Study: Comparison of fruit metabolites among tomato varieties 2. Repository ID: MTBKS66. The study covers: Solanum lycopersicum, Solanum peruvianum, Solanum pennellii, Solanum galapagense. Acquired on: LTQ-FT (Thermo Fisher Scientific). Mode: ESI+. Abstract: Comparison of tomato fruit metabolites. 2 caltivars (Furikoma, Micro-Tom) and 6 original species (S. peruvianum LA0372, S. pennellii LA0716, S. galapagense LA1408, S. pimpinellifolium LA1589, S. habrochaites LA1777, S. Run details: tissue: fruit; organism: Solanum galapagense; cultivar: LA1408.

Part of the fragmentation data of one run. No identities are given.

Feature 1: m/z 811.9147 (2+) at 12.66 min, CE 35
1223.521	7
1222.534	5
1167.574	4
1166.471	16
1165.460	10
1164.597	5
1067.494	6
1066.460	5
802.608	8
794.485	6
793.783	6
788.943	23
738.385	6
737.419	100
736.695	30
728.423	6
723.458	8
722.818	9
680.950	51
680.156	22
667.046	7
666.319	7

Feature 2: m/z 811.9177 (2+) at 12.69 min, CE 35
1223.449	6
1222.533	4
1166.503	13
1165.513	8
1164.531	4
1067.520	5
1066.513	5
1065.469	3
995.433	3
794.556	5
793.831	5
788.996	24
737.416	100
736.704	35
728.676	4
723.609	12
722.812	5
681.468	9
680.575	48
666.962	12
666.201	7
308.300	3

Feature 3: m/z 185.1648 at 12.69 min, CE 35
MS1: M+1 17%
178.086	3
162.175	8
149.094	100
146.097	8
140.896	4
131.127	3
125.103	5
121.126	79
107.129	10

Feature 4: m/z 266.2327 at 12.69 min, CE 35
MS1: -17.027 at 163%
257.985	15
257.187	29
249.176	18
248.188	21
238.975	7
237.998	100
237.178	4
235.918	4
234.924	4
230.022	4
223.006	5
222.088	6
220.223	8
208.806	4
203.149	4
202.051	87
195.071	4
174.107	6
167.047	4
166.104	12
138.131	5
119.140	5

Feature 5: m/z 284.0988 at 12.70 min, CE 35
266.831	7
266.065	3
169.175	3
152.074	100
105.110	3

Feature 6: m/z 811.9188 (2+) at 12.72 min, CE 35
1223.554	8
1222.591	5
1167.551	4
1166.480	16
1165.425	12
1164.481	5
1067.461	5
1066.513	4
996.409	4
802.998	3
794.106	11
788.964	25
737.438	100
736.665	32
728.529	6
723.590	12
722.664	4
680.944	43
680.199	18
666.960	13
666.031	5
308.173	5

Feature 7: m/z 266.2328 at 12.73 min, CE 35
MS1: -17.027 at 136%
258.273	4
254.913	2
254.251	4
251.216	4
248.975	11
248.096	14
239.051	4
237.930	100
234.921	2
229.969	5
224.126	3
223.028	6
222.015	3
221.201	4
220.241	11
203.116	5
202.097	50
197.159	2
195.232	6
174.031	6
167.010	2
166.091	7

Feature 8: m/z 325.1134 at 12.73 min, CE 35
307.209	5
288.998	10
288.328	4
271.046	5
269.145	56
268.129	100
213.216	2
163.036	5
145.129	4
127.124	3

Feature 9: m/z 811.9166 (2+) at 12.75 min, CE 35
1223.603	10
1222.627	7
1166.561	15
1165.689	17
1164.465	5
1067.498	7
1066.425	9
802.574	7
794.639	11
793.770	7
789.058	27
737.972	29
737.343	100
736.653	35
728.863	4
728.236	5
723.650	13
722.836	11
681.010	56
680.253	28
666.954	15
666.170	9

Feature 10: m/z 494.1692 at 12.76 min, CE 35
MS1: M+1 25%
476.238	2
331.743	21
284.185	3
211.086	100
181.091	11
167.157	9

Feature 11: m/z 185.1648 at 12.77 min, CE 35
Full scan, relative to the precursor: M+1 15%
178.111	4
149.168	100
131.069	4

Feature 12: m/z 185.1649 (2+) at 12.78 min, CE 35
203.285	9
176.460	100
167.665	12
149.153	6
121.220	6

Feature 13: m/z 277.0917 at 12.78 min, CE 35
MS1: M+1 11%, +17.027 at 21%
268.236	5
259.112	38
249.006	11
245.188	3
235.088	47
231.038	8
206.262	5
205.061	14
187.106	8
137.138	2
115.123	100
87.121	6

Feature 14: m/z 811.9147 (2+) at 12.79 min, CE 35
1223.457	8
1222.595	6
1166.538	15
1165.551	15
1164.571	5
1067.406	7
1066.418	5
995.437	4
802.598	6
794.527	8
793.823	5
788.999	29
737.992	27
737.336	100
736.633	41
728.539	4
723.518	20
681.556	9
680.836	49
680.089	24
666.964	16
666.037	5

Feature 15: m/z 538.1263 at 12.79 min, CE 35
520.074	11
409.038	60
333.984	100
317.109	5
306.073	13
231.144	8

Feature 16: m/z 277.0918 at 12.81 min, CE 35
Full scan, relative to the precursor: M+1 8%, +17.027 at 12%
259.163	4
235.279	6
177.191	2
137.067	2
115.070	100
87.092	5

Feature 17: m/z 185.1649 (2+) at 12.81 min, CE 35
203.242	9
176.480	100
167.655	11
149.205	6
121.215	6

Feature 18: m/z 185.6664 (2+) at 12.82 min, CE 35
203.226	8
177.245	8
176.486	100
167.775	13
149.165	7
121.157	6

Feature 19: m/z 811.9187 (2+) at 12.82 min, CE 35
1223.497	5
1222.534	4
1166.551	17
1165.492	9
1164.450	5
1067.514	5
1066.518	4
802.616	5
794.433	9
788.976	22
737.942	19
737.217	100
736.232	11
728.585	5
723.994	4
723.361	10
722.761	5
681.469	10
680.700	52
679.991	11
667.465	3
666.536	16

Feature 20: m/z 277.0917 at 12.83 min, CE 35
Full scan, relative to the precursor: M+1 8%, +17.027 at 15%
235.126	2
115.085	100
87.109	4

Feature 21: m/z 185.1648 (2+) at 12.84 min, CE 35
203.232	10
176.468	100
167.599	10
149.113	11
121.217	6

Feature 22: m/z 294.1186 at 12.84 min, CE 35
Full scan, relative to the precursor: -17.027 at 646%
285.100	3
277.300	3
249.025	100
231.163	2
173.048	2
147.148	2

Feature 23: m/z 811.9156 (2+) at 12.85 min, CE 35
1223.594	8
1222.483	5
1167.590	4
1166.575	19
1165.576	14
1164.484	6
1067.484	8
1066.546	6
995.418	4
794.055	15
789.491	7
788.835	23
737.567	100
736.879	75
728.352	4
723.568	17
722.587	5
680.980	63
680.157	30
666.980	12
666.184	11
308.076	5

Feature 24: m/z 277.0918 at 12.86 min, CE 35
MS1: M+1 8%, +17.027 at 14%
259.061	2
235.198	4
115.047	100

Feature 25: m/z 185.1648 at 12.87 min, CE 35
149.127	100
131.154	3
125.067	13
107.137	3

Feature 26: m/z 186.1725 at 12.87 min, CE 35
177.751	34
177.144	100
168.631	19

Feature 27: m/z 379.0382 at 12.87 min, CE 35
310.971	100
309.993	32

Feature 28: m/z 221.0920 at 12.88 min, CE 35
204.198	3
203.115	100
175.139	54

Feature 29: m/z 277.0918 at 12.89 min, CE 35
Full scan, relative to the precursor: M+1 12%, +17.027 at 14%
115.055	100
87.040	4

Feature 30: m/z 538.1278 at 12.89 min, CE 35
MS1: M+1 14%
520.126	11
409.009	65
334.036	100
317.057	6
306.051	13
231.073	9

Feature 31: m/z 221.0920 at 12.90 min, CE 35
204.160	4
203.089	100
175.179	61

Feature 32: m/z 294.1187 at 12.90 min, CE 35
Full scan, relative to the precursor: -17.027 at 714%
285.024	2
277.234	8
276.266	8
249.083	100
231.175	12
147.174	3
130.121	2
129.162	13

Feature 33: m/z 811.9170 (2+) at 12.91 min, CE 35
1223.537	8
1222.594	5
1167.461	4
1166.493	16
1165.547	12
1164.522	6
1067.459	6
1066.460	8
996.487	4
802.558	5
794.561	9
793.847	5
789.012	27
737.455	100
736.734	46
728.742	5
723.284	14
681.527	12
680.698	52
679.765	7
666.940	12
666.242	8

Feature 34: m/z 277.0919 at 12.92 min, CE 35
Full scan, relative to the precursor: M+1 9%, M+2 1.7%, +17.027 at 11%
115.067	100
87.149	6

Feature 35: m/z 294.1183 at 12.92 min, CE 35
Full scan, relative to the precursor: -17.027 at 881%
285.287	4
277.133	12
276.167	8
249.063	100
231.246	14
172.912	3

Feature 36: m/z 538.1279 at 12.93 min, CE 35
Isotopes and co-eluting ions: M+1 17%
520.173	9
408.984	58
334.037	100
317.120	6
306.155	14
231.139	7

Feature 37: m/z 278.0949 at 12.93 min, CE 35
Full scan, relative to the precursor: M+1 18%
268.936	3
261.035	3
260.125	39
250.247	7
242.136	3
236.286	5
235.142	8
232.131	4
221.135	2
212.805	2
166.148	3
122.059	3
116.088	86
115.024	100

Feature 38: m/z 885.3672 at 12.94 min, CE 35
867.475	87
705.144	100
585.154	30
557.208	59

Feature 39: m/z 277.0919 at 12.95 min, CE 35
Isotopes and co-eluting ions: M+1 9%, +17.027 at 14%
115.051	100
87.083	5

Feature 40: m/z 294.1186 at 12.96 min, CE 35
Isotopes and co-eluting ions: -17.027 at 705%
277.192	4
276.235	4
249.087	100
231.158	7
130.029	3

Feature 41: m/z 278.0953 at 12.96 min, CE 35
261.149	3
260.107	62
250.194	10
236.152	8
235.004	4
233.175	2
231.940	8
221.282	5
202.111	4
174.109	3
156.973	2
150.117	3
140.139	6
122.108	4
116.153	100
115.053	100

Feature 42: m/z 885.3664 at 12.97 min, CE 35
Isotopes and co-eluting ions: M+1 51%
818.920	68
759.509	41
753.123	41
713.499	39
705.273	43
658.104	98
499.224	16
496.485	100
440.700	18

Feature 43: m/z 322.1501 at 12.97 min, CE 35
313.869	3
312.992	6
305.244	8
304.012	11
278.217	2
276.989	100
273.243	3
233.078	2
193.090	9
160.059	13
115.122	16

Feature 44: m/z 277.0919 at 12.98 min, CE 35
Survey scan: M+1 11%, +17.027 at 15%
115.030	100

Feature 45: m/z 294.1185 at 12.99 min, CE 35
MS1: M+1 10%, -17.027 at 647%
276.293	5
249.043	100
172.877	3

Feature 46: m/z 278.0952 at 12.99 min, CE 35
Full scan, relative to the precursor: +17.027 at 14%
271.859	4
269.910	3
269.035	16
261.040	11
260.155	100
255.181	6
249.921	8
235.047	5
234.227	8
232.198	20
218.126	4
215.270	4
206.071	2
202.004	6
193.975	2
188.966	6
174.058	9
150.040	4
140.112	5
122.134	7
115.022	64
96.099	2

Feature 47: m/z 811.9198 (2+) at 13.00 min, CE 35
1223.553	7
1222.480	5
1167.671	3
1166.494	13
1165.628	12
1164.579	7
1067.417	7
1066.458	6
802.948	4
802.336	3
794.141	11
788.935	21
737.437	100
736.706	39
728.428	7
723.518	13
722.594	6
681.461	12
680.576	59
667.015	13
666.038	5
308.274	3

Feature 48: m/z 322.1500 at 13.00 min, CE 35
315.681	3
312.957	6
305.148	9
304.096	14
290.004	2
278.299	3
277.078	100
266.167	3
263.331	5
262.193	3
254.098	2
240.916	3
233.032	7
193.020	8
176.196	2
160.002	10
115.151	16
95.012	2

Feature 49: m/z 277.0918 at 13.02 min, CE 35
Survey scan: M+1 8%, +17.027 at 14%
259.183	10
249.213	5
235.164	18
231.980	2
231.020	4
177.069	8
137.160	2
115.038	100
86.990	6

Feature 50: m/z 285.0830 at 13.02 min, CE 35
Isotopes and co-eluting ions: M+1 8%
153.053	100

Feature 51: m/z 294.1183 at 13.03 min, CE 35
285.077	7
256.180	4
249.133	100
173.128	3
129.110	2

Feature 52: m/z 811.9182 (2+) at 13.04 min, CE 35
1223.531	9
1222.576	5
1167.544	6
1166.464	18
1165.505	14
1164.504	6
1067.377	7
1066.373	7
1065.412	4
802.624	7
794.497	7
793.797	8
788.973	31
737.552	100
736.871	86
728.623	9
723.576	14
722.910	8
680.943	53
680.158	26
667.001	13
666.104	11

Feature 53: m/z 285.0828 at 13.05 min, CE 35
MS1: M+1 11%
153.055	100

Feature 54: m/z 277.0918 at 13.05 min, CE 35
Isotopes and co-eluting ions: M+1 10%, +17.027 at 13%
267.745	23
260.169	7
259.240	81
249.067	37
246.876	8
242.285	8
241.119	14
235.147	77
233.201	13
232.205	14
231.221	30
221.052	21
217.177	8
213.093	8
211.026	13
205.169	6
202.245	6
186.995	6
177.214	10
175.210	10
171.094	7
115.089	100

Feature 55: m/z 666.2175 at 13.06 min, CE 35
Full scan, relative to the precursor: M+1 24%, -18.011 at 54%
648.082	100
485.980	23
308.211	4

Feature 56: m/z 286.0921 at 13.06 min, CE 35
268.121	12
250.121	14
244.173	2
154.109	65
153.110	52
124.042	100

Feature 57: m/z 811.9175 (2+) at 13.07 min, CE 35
1223.660	7
1222.776	7
1221.576	3
1166.444	15
1165.456	11
1164.502	5
1067.455	5
1066.445	4
995.513	4
802.953	3
795.048	3
794.244	14
789.000	27
737.445	100
736.698	30
728.525	8
723.930	3
723.208	13
680.957	48
680.186	21
666.782	9
666.082	8

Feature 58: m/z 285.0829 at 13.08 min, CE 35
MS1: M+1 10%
153.041	100

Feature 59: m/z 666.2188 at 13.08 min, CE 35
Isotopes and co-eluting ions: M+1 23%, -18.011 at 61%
648.082	100
486.098	22
308.241	5

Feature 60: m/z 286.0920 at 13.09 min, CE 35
268.011	12
250.123	12
242.123	2
154.031	100
153.017	81
124.019	65

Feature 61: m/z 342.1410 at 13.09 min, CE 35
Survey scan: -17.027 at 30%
180.082	100

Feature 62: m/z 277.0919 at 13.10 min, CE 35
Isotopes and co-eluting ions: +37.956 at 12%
268.122	16
263.317	10
261.114	4
259.050	44
250.035	4
249.119	22
235.296	100
231.091	36
229.107	8
220.975	7
218.982	8
217.233	8
215.208	7
205.165	7
203.043	5
195.137	4
193.187	6
175.129	9
161.150	5
155.982	5
151.107	4
145.123	5

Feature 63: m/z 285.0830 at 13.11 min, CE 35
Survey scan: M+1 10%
153.029	100
